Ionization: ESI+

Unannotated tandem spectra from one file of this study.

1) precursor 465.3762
strong (>30%): 324.326 443.335
medium (5-30%): 85.103 98.962 157.084
weak (<5%): 135.114

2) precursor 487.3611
strong (>30%): 443.335 487.363
medium (5-30%): 85.103 98.962 157.084 324.326
weak (<5%): 135.114 325.319 336.132

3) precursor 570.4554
strong (>30%): 443.335 487.363 531.389
medium (5-30%): 85.103 98.962 157.084 324.326 559.130
weak (<5%): 135.114 325.319

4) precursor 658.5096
strong (>30%): 443.335 487.363 531.389 575.413 619.442
medium (5-30%): 85.103 98.962 324.326 559.130
weak (<5%): 135.114 240.234 325.319

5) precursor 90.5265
strong (>30%): 84.960
medium (5-30%): 61.008 70.013 82.015
weak (<5%): 66.020 68.983 79.019

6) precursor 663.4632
strong (>30%): 443.335 487.363 531.389 575.413 619.442 663.465
medium (5-30%): 85.103 324.326 559.130
weak (<5%): 135.114 325.319

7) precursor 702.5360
strong (>30%): 443.335 487.363 531.389 575.413 619.442 663.465
medium (5-30%): 85.103 324.326 559.130
weak (<5%): 135.114 325.319

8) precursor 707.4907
strong (>30%): 443.335 487.363 531.389 575.413 619.442 663.465 707.492
medium (5-30%): 85.103 324.326 559.130
weak (<5%): 135.114 325.319

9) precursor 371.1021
strong (>30%): 91.055 97.102 109.101 118.124 134.117 149.023 157.085 324.328
medium (5-30%): 240.236

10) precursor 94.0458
strong (>30%): 84.960
medium (5-30%): 61.008 70.013 82.015
weak (<5%): 66.020 68.983 79.019

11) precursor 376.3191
strong (>30%): 118.123 240.234 376.319

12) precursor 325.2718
strong (>30%): 100.113 313.181
medium (5-30%): 231.170 301.140
